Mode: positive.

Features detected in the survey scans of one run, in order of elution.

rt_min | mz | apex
17.75 | 105.955 | 2.6e1
17.75 | 443.329 | 2.4e1
17.75 | 341.264 | 2.0e1
17.75 | 723.744 | 1.9e1
17.76 | 617.571 | 6.6e1
17.76 | 520.482 | 5.5e1
17.76 | 512.515 | 5.5e1
17.76 | 640.579 | 5.2e1
17.76 | 670.629 | 4.9e1
17.76 | 483.466 | 2.0e1
17.76 | 227.956 | 1.6e1
17.77 | 615.558 | 6.8e1
17.77 | 601.532 | 6.6e1
17.77 | 597.604 | 6.0e1
17.77 | 700.665 | 5.7e1
17.77 | 677.669 | 5.3e1
17.77 | 625.640 | 5.0e1
17.77 | 675.644 | 5.0e1
17.77 | 559.486 | 4.3e1
17.77 | 521.480 | 4.2e1
17.77 | 511.502 | 4.0e1
17.77 | 519.460 | 3.2e1
17.77 | 543.453 | 2.5e1
17.77 | 1142.739 | 2.1e1
17.77 | 503.443 | 2.0e1
17.77 | 147.936 | 1.8e1
17.78 | 628.570 | 6.8e1
17.78 | 553.545 | 6.7e1
17.78 | 613.538 | 5.0e1
17.78 | 542.563 | 4.6e1
17.78 | 641.560 | 3.9e1
17.78 | 518.463 | 3.5e1
17.78 | 500.512 | 3.0e1
17.78 | 490.443 | 2.1e1
17.78 | 609.612 | 6.8e1
17.78 | 661.646 | 6.7e1
17.78 | 629.568 | 6.1e1
17.78 | 687.647 | 4.2e1
17.78 | 129.990 | 3.7e1
17.78 | 556.570 | 3.7e1
17.78 | 705.681 | 3.5e1
17.79 | 549.512 | 6.0e1
17.79 | 686.661 | 5.3e1
17.79 | 732.732 | 4.8e1
17.79 | 572.504 | 4.6e1
17.79 | 558.492 | 4.4e1
17.79 | 494.464 | 4.1e1
17.79 | 689.664 | 3.5e1
17.82 | 152.951 | 5.9e1
17.82 | 121.958 | 5.9e1
17.82 | 109.964 | 5.9e1
17.83 | 408.791 | 6.0e1
17.83 | 103.507 | 5.6e1
17.83 | 246.867 | 5.1e1
17.83 | 139.926 | 4.7e1
17.83 | 330.875 | 4.5e1
17.83 | 108.962 | 3.0e1
17.83 | 422.795 | 4.5e1
17.83 | 286.893 | 3.4e1
17.84 | 420.789 | 5.4e1
17.84 | 253.904 | 3.3e1
17.84 | 463.717 | 2.1e1
17.85 | 358.810 | 4.1e1
17.86 | 262.862 | 4.1e1
17.86 | 430.734 | 2.1e1
17.87 | 254.908 | 5.8e1
17.87 | 109.021 | 2.1e1
17.88 | 283.907 | 2.0e1
17.88 | 459.732 | 1.4e1
17.89 | 213.890 | 6.9e1
17.89 | 239.889 | 5.0e1
17.90 | 112.958 | 6.5e1
17.91 | 156.969 | 6.1e1
17.92 | 169.976 | 5.8e1
17.92 | 143.962 | 4.0e1
17.92 | 512.823 | 2.9e1
17.92 | 180.989 | 2.3e1
17.92 | 124.956 | 2.1e1
17.92 | 122.964 | 1.4e1
17.93 | 110.519 | 4.9e1
17.93 | 263.866 | 4.3e1
17.93 | 151.950 | 3.0e1
17.93 | 244.878 | 1.2e1
17.94 | 363.790 | 4.1e1
17.94 | 146.981 | 3.7e1
17.94 | 117.933 | 2.2e1
17.94 | 187.955 | 1.7e1
17.96 | 338.841 | 6.4e1
17.96 | 305.867 | 6.1e1
17.96 | 210.924 | 5.5e1
17.96 | 223.909 | 3.8e1
17.96 | 410.776 | 3.8e1
17.96 | 232.955 | 1.6e1
17.98 | 156.973 | 4.1e1
17.98 | 146.976 | 4.1e1
17.98 | 455.768 | 3.8e1
17.98 | 309.845 | 3.4e1
17.98 | 249.387 | 2.6e1
17.98 | 148.469 | 1.4e1
17.98 | 421.772 | 1.3e1
17.98 | 427.791 | 1.2e1
17.99 | 165.450 | 5.8e1
17.99 | 386.825 | 5.2e1
17.99 | 531.745 | 3.0e1
17.99 | 387.828 | 2.9e1
17.99 | 607.663 | 2.4e1
17.99 | 134.476 | 2.3e1
18.00 | 414.745 | 6.6e1
18.00 | 490.725 | 2.1e1
18.00 | 129.950 | 2.0e1
18.00 | 572.672 | 1.8e1
18.00 | 270.894 | 1.6e1
18.00 | 173.949 | 1.5e1
18.00 | 186.424 | 1.2e1
18.00 | 350.873 | 2.8e1
18.00 | 133.971 | 2.6e1
18.00 | 185.915 | 2.4e1
18.00 | 562.663 | 2.0e1
18.00 | 136.460 | 2.0e1
18.00 | 502.745 | 1.6e1
18.01 | 108.963 | 1.3e1
18.02 | 223.916 | 3.1e1
18.02 | 140.959 | 2.5e1
18.02 | 352.886 | 1.7e1
18.03 | 310.848 | 5.4e1
18.03 | 172.958 | 2.5e1
18.03 | 174.449 | 1.6e1
18.04 | 149.956 | 4.5e1
18.04 | 144.932 | 1.5e1
18.05 | 410.772 | 3.7e1
18.05 | 125.471 | 3.4e1
18.05 | 131.928 | 2.6e1
18.05 | 306.868 | 2.4e1
18.05 | 131.973 | 2.2e1
18.05 | 318.788 | 1.1e1
18.05 | 305.878 | 5.3e1
18.05 | 171.995 | 4.4e1
18.05 | 169.980 | 3.1e1
18.05 | 112.020 | 3.0e1
18.05 | 140.954 | 2.1e1
18.05 | 103.959 | 1.4e1
18.06 | 607.655 | 2.2e1
18.06 | 195.918 | 1.9e1
18.06 | 127.452 | 1.1e1
18.07 | 310.853 | 5.2e1
18.07 | 166.447 | 1.5e1
18.08 | 410.767 | 3.5e1
18.08 | 304.887 | 2.9e1
18.08 | 339.843 | 2.2e1
18.08 | 136.463 | 1.6e1
18.08 | 173.952 | 1.4e1
18.08 | 685.553 | 1.1e1
18.09 | 293.845 | 6.8e1
18.09 | 133.973 | 2.2e1
18.09 | 605.653 | 2.0e1
18.10 | 169.975 | 2.1e1
18.11 | 143.959 | 4.3e1
18.11 | 386.831 | 3.4e1
18.11 | 112.014 | 3.0e1
18.11 | 126.970 | 2.9e1
18.11 | 223.908 | 2.4e1
18.11 | 200.989 | 1.4e1
18.12 | 332.877 | 1.5e1
18.13 | 408.784 | 3.6e1
18.13 | 486.750 | 1.8e1
18.13 | 387.815 | 1.0e1
18.13 | 127.456 | 1.0e1
18.13 | 248.868 | 1.0e1
18.14 | 115.967 | 4.7e1
18.14 | 303.878 | 2.7e1
18.14 | 144.980 | 2.6e1
18.14 | 149.956 | 2.4e1
18.14 | 144.935 | 2.4e1
18.14 | 294.850 | 1.2e1
18.15 | 338.845 | 4.2e1
18.15 | 249.385 | 1.1e1
18.16 | 236.946 | 2.2e1
18.17 | 336.851 | 2.3e1
18.17 | 117.963 | 1.1e1
18.17 | 148.975 | 1.0e1
18.18 | 385.825 | 2.4e1
18.18 | 171.991 | 2.0e1
18.18 | 217.855 | 1.2e1
18.19 | 414.745 | 3.6e1
18.19 | 531.739 | 1.2e1
18.20 | 275.883 | 2.1e1
18.21 | 408.791 | 3.1e1
18.21 | 276.894 | 2.1e1
18.22 | 145.927 | 3.2e1
18.22 | 153.947 | 2.2e1
18.22 | 415.753 | 1.7e1
18.22 | 144.981 | 1.6e1
18.23 | 112.962 | 3.0e1
18.24 | 182.980 | 6.7e1
18.26 | 145.934 | 4.4e1
18.27 | 165.445 | 1.7e1
18.27 | 103.956 | 1.0e1
18.27 | 338.847 | 3.9e1
18.27 | 415.746 | 1.4e1
18.28 | 156.969 | 1.8e1
